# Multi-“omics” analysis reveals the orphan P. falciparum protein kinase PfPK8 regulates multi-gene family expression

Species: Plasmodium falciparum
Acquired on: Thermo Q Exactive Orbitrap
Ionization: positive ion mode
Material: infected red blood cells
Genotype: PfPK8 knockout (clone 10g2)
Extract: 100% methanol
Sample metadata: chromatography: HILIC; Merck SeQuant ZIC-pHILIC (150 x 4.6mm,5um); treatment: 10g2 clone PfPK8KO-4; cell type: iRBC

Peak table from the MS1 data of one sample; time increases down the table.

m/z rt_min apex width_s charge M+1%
447.348 26.22 1.8e5 13 - -
329.891 26.22 1.6e5 13 - -
128.915 26.22 1.6e5 20 - -
969.277 26.22 1.6e5 13 - -
790.321 26.22 1.5e5 13 2 75
1200.711 26.22 1.5e5 9 - -
446.818 26.22 1.3e5 13 - -
854.796 26.22 1.3e5 13 - -
697.322 26.22 1.3e5 10 - -
590.856 26.24 1.2e6 14 1 11
769.812 26.24 9.5e5 12 1 14
727.821 26.24 9.2e5 14 - -
842.803 26.24 9.0e5 13 1 26
747.830 26.24 7.9e5 13 1 17
906.776 26.24 7.6e5 14 1 17
444.874 26.24 5.5e5 14 - -
937.776 26.24 5.3e5 11 - -
581.838 26.24 5.3e5 13 - -
760.794 26.24 4.9e5 12 - -
371.882 26.24 4.1e5 18 - -
393.863 26.24 4.1e5 14 - -
592.799 26.24 3.7e5 21 - -
864.784 26.24 3.7e5 11 - -
780.799 26.24 3.6e5 14 - -
623.829 26.24 3.6e5 12 - -
1063.750 26.24 2.8e5 12 1 19
1158.724 26.24 2.8e5 10 - -
549.367 26.24 2.8e5 10 - -
644.341 26.24 2.5e5 7 - -
720.774 26.24 2.5e5 16 - -
561.828 26.24 2.2e5 11 - -
927.286 26.24 2.1e5 9 2 88
307.896 26.24 2.0e5 12 - -
477.846 26.24 1.9e5 10 - -
602.349 26.24 1.9e5 14 2 80
706.340 26.24 1.8e5 13 2 88
1012.741 26.24 1.7e5 9 - -
875.774 26.24 1.7e5 9 - -
603.821 26.24 1.5e5 11 - -
465.385 26.24 1.4e5 5 - -
1083.758 26.24 1.4e5 9 - -
832.314 26.24 1.4e5 12 - -
655.330 26.24 1.3e5 6 - -
764.739 26.24 1.3e5 11 - -
980.268 26.24 1.3e5 12 - -
579.865 26.25 1.3e6 14 1 13
486.838 26.25 1.2e6 18 1 8
358.893 26.25 1.2e6 18 - -
968.777 26.25 1.2e6 13 1 17
621.857 26.25 1.2e6 16 1 14
685.829 26.25 1.2e6 12 1 11
601.847 26.25 1.1e6 13 1 13
413.861 26.25 1.1e6 13 - -
658.774 26.25 1.0e6 14 - -
466.844 26.25 9.5e5 11 1 5
530.828 26.25 9.5e5 16 - -
537.874 26.25 9.3e5 16 1 7
506.874 26.25 9.2e5 17 - -
705.839 26.25 8.3e5 16 1 19
475.874 26.25 7.5e5 16 - -
831.812 26.25 6.8e5 11 - -
612.835 26.25 6.3e5 14 - -
698.798 26.25 5.5e5 10 - -
495.883 26.25 4.8e5 17 - -
106.972 26.25 4.8e5 19 - -
1010.768 26.25 4.0e5 13 - -
435.854 26.25 3.8e5 16 - -
398.886 26.25 3.7e5 17 - -
499.828 26.25 3.7e5 13 - -
1021.759 26.25 3.5e5 12 - -
665.820 26.25 3.2e5 13 - -
728.323 26.25 2.7e5 11 2 45
455.865 26.25 2.7e5 15 - -
948.770 26.25 2.7e5 12 - -
633.349 26.25 2.6e5 13 - -
844.775 26.25 2.5e5 12 - -
804.757 26.25 2.4e5 11 - -
801.314 26.25 2.4e5 13 - -
749.801 26.25 2.2e5 13 - -
686.331 26.25 2.2e5 9 2 57
1147.730 26.25 2.2e5 10 - -
938.277 26.25 2.0e5 9 - -
1041.766 26.25 1.9e5 9 - -
88.979 26.25 1.6e5 10 - -
874.305 26.25 1.6e5 6 - -
896.284 26.25 1.5e5 9 - -
476.376 26.25 1.4e5 10 - -
729.793 26.25 1.4e5 12 - -
634.817 26.25 1.4e5 9 - -
583.810 26.25 1.2e5 10 - -
1095.251 26.25 1.2e5 8 - -
687.802 26.25 1.2e5 8 - -
1169.713 26.25 1.2e5 7 - -
592.830 26.27 1.3e6 12 - -
738.812 26.27 1.3e6 16 1 13
676.811 26.27 1.1e6 14 1 11
862.812 26.27 1.0e6 13 1 13
643.839 26.27 1.0e6 13 1 13
559.856 26.27 9.3e5 14 - -
1052.759 26.27 8.9e5 13 1 20
